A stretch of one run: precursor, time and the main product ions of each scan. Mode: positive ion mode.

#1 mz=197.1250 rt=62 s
154.052[100]
70.056[79]
127.041[71]
153.043[54]
128.041[39]
180.052[35]
83.039[25]
179.048[23]
142.050[20]
72.069[19]
102.033[18]
103.018[18]
181.068[17]
77.025[13]
95.049[13]
145.062[11]
129.033[10]
156.064[10]
115.041[9]
154.000[9]
91.039[9]
58.986[9]

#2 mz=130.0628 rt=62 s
103.040[100]
104.039[96]
66.034[62]
60.033[58]
117.045[44]
112.010[40]
73.018[38]
59.063[30]
88.029[30]
58.056[29]
77.028[25]
105.058[14]
74.945[13]
104.917[12]
100.901[10]
118.047[8]

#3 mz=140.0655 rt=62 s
96.067[100]
115.040[56]
89.026[49]
69.038[29]
117.042[28]
56.040[27]
97.069[27]
128.049[25]
77.027[22]
81.040[21]
114.953[21]
67.033[18]
116.038[15]
117.060[12]
113.026[10]
97.014[9]
80.032[9]
59.061[7]
95.070[4]

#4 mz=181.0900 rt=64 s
181.090[100]
154.060[5]
153.094[3]
84.075[3]
70.061[2]
111.056[2]
135.083[2]
71.064[2]
155.108[1]
134.036[1]
84.037[1]
125.080[1]

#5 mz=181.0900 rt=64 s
70.060[100]
77.033[25]
125.066[18]
128.053[17]
127.049[15]
153.049[15]
154.057[11]
56.045[9]
179.053[8]
68.045[8]
98.055[8]
126.041[7]
71.061[7]
91.047[6]
129.049[6]
80.044[6]
155.063[6]
130.075[6]
141.054[6]
140.044[6]
84.042[5]
109.069[5]

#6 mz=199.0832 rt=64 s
181.069[100]
199.080[18]
182.070[16]
154.059[15]
172.092[14]
155.059[13]
130.059[7]
172.056[6]
102.043[6]
106.057[5]
161.097[5]
186.067[5]
55.928[4]
186.989[3]
144.073[3]

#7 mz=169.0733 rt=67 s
169.070[100]
98.094[17]
114.035[16]
126.124[14]
144.041[9]
129.064[8]
70.060[7]
83.063[7]
117.061[6]
160.835[6]
91.053[6]
67.049[5]
144.071[5]
115.055[5]
58.059[5]
71.923[4]
143.027[4]
142.064[4]
84.078[4]
127.134[3]
81.064[3]
141.047[3]

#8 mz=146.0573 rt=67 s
146.054[100]
119.043[13]
121.045[13]
91.051[9]
90.898[9]
120.041[8]
51.017[8]
133.070[7]
93.052[6]
119.079[4]
77.032[4]
89.004[4]
118.060[4]
120.074[3]
128.041[3]
105.065[2]

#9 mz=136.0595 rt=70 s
136.056[100]
119.029[8]
109.073[6]
72.938[6]
92.022[5]
82.057[4]
67.025[4]
81.054[4]
52.991[3]
94.059[3]
93.052[3]
92.045[3]
109.043[2]
67.049[2]
108.070[1]

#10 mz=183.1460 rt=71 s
183.143[100]
155.149[92]
70.061[81]
138.121[80]
94.993[25]
156.052[18]
71.081[12]
98.080[11]
168.038[10]
139.126[10]
78.997[7]
127.082[6]
99.059[3]

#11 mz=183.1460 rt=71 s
70.061[100]
138.124[48]
71.081[15]
84.041[14]
141.061[10]
71.063[9]
132.075[8]
156.154[8]
86.089[8]
72.079[7]
81.053[7]
89.033[7]
82.060[6]
139.132[6]
168.036[5]
57.065[4]

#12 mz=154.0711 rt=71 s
154.069[100]
70.061[75]
127.081[11]
138.126[9]
126.124[7]
58.060[6]
96.041[6]
110.059[4]
126.036[4]
127.054[3]
109.072[3]
127.027[2]

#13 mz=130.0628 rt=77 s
77.017[100]
103.031[98]
104.041[58]
87.077[54]
100.943[26]
115.036[22]
91.034[18]
60.064[10]
128.030[9]

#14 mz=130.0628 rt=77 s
77.019[100]
103.033[45]
128.026[22]
114.979[21]
91.031[19]
117.033[14]
72.058[13]
58.050[13]
104.034[13]
60.059[9]
102.020[8]
66.028[7]
105.045[7]
118.053[6]
86.956[5]
79.032[5]

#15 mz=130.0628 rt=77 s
77.018[100]
51.005[49]
58.047[15]
65.022[7]
78.013[5]
102.026[5]
101.017[4]
75.002[3]
128.023[3]

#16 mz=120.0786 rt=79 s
92.022[100]
103.024[80]
94.039[25]
54.007[17]
95.057[14]
93.003[11]
53.015[11]
67.032[10]
95.022[7]
65.014[6]

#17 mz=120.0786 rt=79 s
65.015[100]
91.026[69]
103.027[59]
94.012[52]
77.011[44]
92.026[41]
79.027[16]
80.024[15]
67.002[15]
106.037[15]
51.001[14]
108.025[9]
104.030[8]
92.869[8]
66.023[7]
102.016[6]
55.032[6]
67.035[5]
95.009[4]
55.018[4]
66.009[3]

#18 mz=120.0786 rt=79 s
77.013[100]
66.017[92]
51.001[91]
53.016[62]
65.011[47]
78.020[31]
54.012[30]
94.011[16]

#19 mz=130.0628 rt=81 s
130.063[100]
103.053[4]
105.069[3]
60.052[2]
103.033[2]

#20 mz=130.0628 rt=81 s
77.037[100]
51.021[66]
58.061[39]
103.052[24]
78.039[19]
56.055[13]
67.041[10]
50.012[10]
90.045[9]
101.032[7]
128.043[6]
76.932[5]
63.018[4]

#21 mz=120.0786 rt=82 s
51.020[100]
77.036[93]
65.036[34]
67.027[12]
91.051[11]
80.046[8]
78.038[8]
103.052[6]
94.041[5]
79.037[4]
102.044[4]
52.024[4]

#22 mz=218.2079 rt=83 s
218.209[100]
88.073[44]
106.084[28]
70.063[19]
200.197[17]
57.068[14]
102.090[14]
71.083[12]
89.075[11]
55.051[6]
70.037[5]
174.180[5]
96.079[4]
174.090[3]
107.085[3]
149.066[3]
174.126[3]
163.050[2]
175.129[2]
104.065[2]
86.059[2]

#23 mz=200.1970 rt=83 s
200.198[100]
172.037[24]
91.053[8]
84.959[7]
176.097[6]
186.001[6]
174.059[5]
102.088[5]
121.063[5]
120.072[4]
174.116[3]
158.068[3]
142.063[3]
88.078[2]
134.058[1]
117.042[1]

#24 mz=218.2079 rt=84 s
218.207[100]
106.081[10]
201.029[10]
172.074[6]
156.172[5]
192.142[4]
203.082[3]
157.176[3]
133.103[2]

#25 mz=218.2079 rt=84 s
218.205[100]
57.065[60]
88.072[58]
156.168[49]
135.061[26]
176.099[24]
174.106[24]
89.073[21]
204.104[20]
160.116[18]
130.061[17]
162.030[14]
176.040[14]
190.077[13]
201.200[12]
200.207[12]
173.063[12]
148.056[10]
170.027[10]
203.200[10]
172.107[8]
193.135[8]

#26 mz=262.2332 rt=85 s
200.196[100]
262.233[64]
88.072[39]
201.199[18]
71.086[11]
102.088[11]
57.068[11]
86.092[7]
157.031[6]
84.077[6]
247.080[6]
72.084[5]
187.777[5]
58.065[4]
181.133[4]
204.070[4]
95.048[4]
103.088[3]
207.083[3]
244.224[3]
156.167[3]
182.060[3]

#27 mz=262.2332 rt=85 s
70.060[100]
57.066[48]
88.073[33]
108.076[30]
55.049[24]
109.066[21]
118.034[18]
60.041[15]
176.100[15]
56.048[15]
91.048[15]
196.086[14]
171.092[14]
94.067[13]
107.062[13]
71.082[12]
81.063[12]
93.028[12]
68.049[11]
155.068[11]
89.076[10]
159.056[10]

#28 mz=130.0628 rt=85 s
77.035[100]
51.020[62]
78.038[11]
58.062[11]
52.023[6]
75.019[5]
63.019[4]
102.043[4]
103.049[4]

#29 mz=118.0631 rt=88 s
118.061[100]
103.050[48]
91.051[42]
92.047[17]
93.068[14]
65.035[8]
78.038[4]
79.974[3]

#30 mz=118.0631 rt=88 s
103.051[100]
91.052[75]
77.036[58]
118.062[40]
92.049[15]
58.061[11]
59.070[9]
65.037[7]
81.047[6]
104.054[5]
63.924[5]
67.022[3]

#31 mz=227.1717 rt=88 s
227.170[100]
86.093[61]
182.150[15]
199.180[7]
154.153[6]
211.150[4]
114.083[4]
87.096[4]
192.072[4]
98.090[2]
212.096[2]

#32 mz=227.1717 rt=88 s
86.094[100]
182.151[15]
98.094[12]
114.089[11]
154.156[11]
199.174[9]
87.098[8]
84.077[5]
71.085[5]
91.048[5]
200.107[5]
126.084[4]
129.065[4]
158.063[3]
81.064[3]
183.150[3]

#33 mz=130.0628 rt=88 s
77.035[100]
51.020[57]
58.062[46]
89.035[37]
78.042[16]
65.034[12]
59.069[10]
78.029[10]
84.960[8]
117.052[7]
130.061[7]
63.020[7]
52.024[7]
91.048[5]
79.056[5]
101.033[5]
53.035[3]
103.053[3]

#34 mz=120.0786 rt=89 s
103.022[100]
93.038[30]
77.009[17]
91.024[9]
94.040[8]
107.036[7]
74.008[6]
67.026[6]
65.015[6]
94.007[5]
95.051[5]
53.012[4]
104.025[4]

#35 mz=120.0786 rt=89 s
103.021[100]
77.010[50]
91.024[19]
94.010[15]
92.019[11]
65.012[8]
104.026[8]
93.037[7]
50.996[7]
68.001[7]
81.037[5]
94.037[5]
79.010[5]
105.037[5]
118.030[5]
67.001[5]
93.001[4]
78.012[4]
68.967[4]
93.023[4]
68.936[4]
79.020[3]

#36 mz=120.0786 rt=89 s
50.997[100]
77.009[61]
65.011[28]
91.022[17]
66.014[6]
53.011[5]
102.020[5]
67.026[4]
49.990[4]
104.015[4]
51.998[3]
94.006[3]

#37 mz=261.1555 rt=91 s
120.076[100]
168.065[29]
95.069[22]
129.067[22]
103.050[20]
117.065[19]
77.036[19]
115.050[19]
55.049[18]
105.042[18]
85.036[17]
140.051[17]
219.057[17]
83.046[14]
230.081[14]
169.050[13]
67.051[13]
98.057[12]
69.032[11]
85.022[11]
182.050[11]
162.084[10]

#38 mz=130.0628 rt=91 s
103.052[100]
130.063[90]
77.035[23]
104.054[14]
60.078[11]
59.069[8]
67.013[7]
73.026[5]
114.086[3]

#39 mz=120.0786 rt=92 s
77.036[100]
51.021[78]
53.036[72]
80.048[70]
65.036[60]
67.026[52]
91.050[22]
78.031[22]
50.011[16]
78.041[15]
94.036[14]
77.009[12]
66.038[12]
67.051[10]
102.044[9]
55.930[9]
92.044[9]
103.050[9]
56.046[9]
55.051[9]
93.055[9]
68.977[8]

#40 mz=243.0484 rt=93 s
79.050[100]
94.023[78]
53.034[47]
172.095[33]
74.055[30]
59.010[27]
97.039[20]
110.062[20]
158.055[17]
112.072[17]
144.071[17]
133.081[16]
160.963[16]
95.030[15]
105.062[15]
155.071[14]
131.045[14]
158.097[13]
161.069[13]
73.008[13]
196.068[13]
182.076[12]

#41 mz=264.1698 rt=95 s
178.077[100]
179.085[77]
130.060[44]
91.053[34]
105.068[33]
121.058[27]
105.037[27]
69.067[26]
98.103[25]
107.089[25]
118.055[25]
94.028[24]
160.035[21]
181.071[19]
195.104[19]
182.095[18]
140.048[17]
222.087[17]
94.063[16]
68.996[16]
221.061[16]
152.063[15]

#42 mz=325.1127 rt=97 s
160.074[100]
148.038[34]
289.095[9]
161.078[8]
149.041[7]
232.101[5]
201.027[4]
120.046[4]
170.056[3]
225.044[3]
115.047[3]

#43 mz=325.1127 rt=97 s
160.074[100]
148.037[51]
115.053[30]
130.027[29]
142.064[28]
92.047[28]
120.044[25]
77.037[18]
65.038[17]
102.033[14]
158.057[13]
67.052[10]
70.069[9]
130.066[8]
146.024[8]
149.040[7]
132.079[7]
161.075[6]
78.038[6]
91.050[6]
261.095[6]
132.046[6]

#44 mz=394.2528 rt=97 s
394.258[100]
110.057[7]
377.221[4]
71.052[4]
323.096[4]
343.262[4]
91.050[3]
274.752[2]
335.135[2]
392.710[2]
249.179[2]
155.147[1]
301.159[1]
378.265[1]
339.180[1]
295.082[1]
268.063[1]

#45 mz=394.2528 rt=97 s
394.256[100]
110.061[51]
107.058[13]
127.068[9]
376.255[8]
277.132[8]
168.092[7]
139.078[6]
249.182[6]
329.162[6]
240.095[6]
337.223[5]
112.058[5]
86.056[5]
111.058[5]
265.133[4]
379.159[4]
165.123[4]
239.149[4]
323.145[4]
309.084[3]
249.062[3]

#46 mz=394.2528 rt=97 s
110.058[100]
55.054[23]
81.070[20]
111.061[16]
109.071[12]
147.116[9]
91.054[8]
217.932[8]
150.088[7]
127.073[6]
160.987[5]
119.083[5]
235.142[5]
249.061[5]
365.193[5]
70.071[5]
171.111[4]
159.058[4]
310.186[3]
66.047[3]
109.099[3]
82.077[3]

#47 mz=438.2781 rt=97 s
438.282[100]
309.102[8]
95.083[8]
276.134[6]
226.100[5]
110.054[5]
411.276[5]
329.135[5]
301.065[5]
118.081[4]
203.123[4]
278.103[4]
252.076[3]
294.222[3]
301.185[3]
366.057[3]
331.100[3]
80.947[3]
422.102[2]
313.145[2]
421.172[1]
219.098[1]

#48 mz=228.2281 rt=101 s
228.231[100]
174.186[8]
188.103[7]
198.126[5]
181.094[4]
88.073[4]
70.063[4]
108.051[4]
148.079[4]
136.071[3]
201.104[3]
69.054[3]
213.122[3]
213.945[3]
210.233[2]
202.121[2]
189.161[1]

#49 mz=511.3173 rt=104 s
511.323[100]
479.181[4]
282.190[3]
248.125[2]
263.127[1]
236.085[1]
497.239[1]
266.110[1]
254.069[1]
509.179[1]
443.137[1]
201.035[1]
452.185[1]
170.018[1]
509.475[1]
508.165[1]
331.259[1]
495.277[1]
402.197[1]
495.108[1]
449.170[1]
337.157[1]

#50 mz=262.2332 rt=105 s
262.234[100]
236.170[40]
205.156[34]
71.086[31]
109.062[23]
193.077[20]
236.118[20]
233.965[19]
111.078[19]
245.161[18]
221.135[17]
214.216[17]
161.124[15]
126.052[15]
229.103[13]
222.995[12]
247.089[11]
204.129[10]
246.143[10]
234.102[8]
205.096[8]
207.135[8]

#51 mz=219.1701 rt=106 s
219.171[100]
203.140[91]
121.100[26]
204.142[19]
119.084[11]
161.136[10]
133.099[8]
81.070[6]
147.112[5]
93.067[5]
173.044[5]
134.049[5]
150.054[5]
117.072[5]
118.071[4]
157.099[4]
83.048[4]
67.051[4]
105.068[4]
124.110[4]
207.027[4]
69.067[4]

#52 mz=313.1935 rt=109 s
313.196[100]
147.060[43]
146.063[23]
112.070[23]
297.190[20]
196.107[17]
300.161[11]
91.057[9]
296.088[9]
255.113[7]
296.165[7]
295.097[7]
295.237[3]
220.077[2]

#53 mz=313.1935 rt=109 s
313.194[100]
147.062[67]
146.059[49]
177.074[19]
269.141[19]
221.071[18]
148.063[14]
180.007[14]
286.078[14]
222.123[14]
70.063[13]
55.052[13]
255.063[12]
121.064[12]
198.109[11]
151.073[11]
184.076[11]
296.147[10]
150.088[8]
283.069[8]
164.110[8]
298.281[7]

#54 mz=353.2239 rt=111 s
353.227[100]
93.031[4]
339.036[3]
337.110[3]
262.892[2]
338.008[2]
205.086[2]
337.210[2]
217.102[2]
296.261[2]
283.166[1]
304.904[1]
295.106[1]
222.051[1]
336.214[1]
227.176[1]
341.945[1]

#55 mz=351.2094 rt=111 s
57.031[100]
108.076[69]
195.089[67]
220.103[66]
135.064[63]
69.069[61]
152.145[59]
126.094[52]
167.069[49]
70.068[48]
105.031[47]
239.104[46]
215.047[45]
120.041[45]
156.078[44]
304.053[44]
185.070[44]
329.265[42]
196.081[42]
187.065[41]
220.087[39]
205.096[39]

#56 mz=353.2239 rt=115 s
335.219[100]
336.220[40]
337.220[13]
153.021[7]
241.075[7]
196.117[6]
107.086[4]
319.192[4]
201.052[3]
163.112[3]
262.052[3]

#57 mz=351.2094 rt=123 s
351.214[100]
292.123[3]
335.325[2]
253.147[2]
269.142[2]
254.137[1]
223.093[1]
219.174[1]
223.128[1]
111.048[1]
305.043[1]
333.204[1]
349.106[1]

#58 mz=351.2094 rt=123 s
351.214[100]
253.139[12]
219.171[10]
334.222[7]
162.097[4]
135.113[4]
143.101[4]
101.045[4]
262.050[3]
223.090[3]
237.106[2]
291.212[2]
245.118[2]
211.098[2]
224.095[1]
239.058[1]
334.262[1]

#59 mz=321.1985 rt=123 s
321.200[100]
177.161[9]
303.231[8]
137.086[5]
211.097[5]
303.163[4]
239.098[4]
275.194[3]
137.098[2]
281.087[2]
281.163[2]
293.092[2]
155.107[2]

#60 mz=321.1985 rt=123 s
91.053[100]
277.097[84]
305.134[71]
133.063[58]
264.150[53]
241.154[52]
306.208[49]
294.134[43]
131.048[43]
160.071[43]
105.031[40]
95.086[40]
99.080[39]
288.110[37]
297.179[35]
287.139[34]
240.233[34]
224.118[32]
163.121[30]
190.049[28]
280.091[25]
261.172[24]

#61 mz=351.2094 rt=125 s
223.093[100]
224.095[26]
337.321[17]
219.173[14]
219.124[7]
333.196[6]
253.134[3]

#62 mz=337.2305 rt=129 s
337.233[100]
100.070[13]
196.989[8]
81.076[7]
225.097[3]

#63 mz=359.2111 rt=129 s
300.292[100]
256.260[52]
245.109[48]
245.724[42]
139.078[41]
138.133[40]
344.259[33]
135.113[32]
177.110[29]
199.022[28]
345.253[25]
221.119[20]
345.118[17]
314.753[14]
345.166[12]

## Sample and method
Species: Antarctic bacteria
Mass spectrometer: Agilent QTOF
Preparation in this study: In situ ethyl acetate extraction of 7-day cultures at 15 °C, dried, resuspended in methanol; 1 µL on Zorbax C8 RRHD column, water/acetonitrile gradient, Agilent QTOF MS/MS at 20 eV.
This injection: treatment: untreated control; medium: ISP2
Project: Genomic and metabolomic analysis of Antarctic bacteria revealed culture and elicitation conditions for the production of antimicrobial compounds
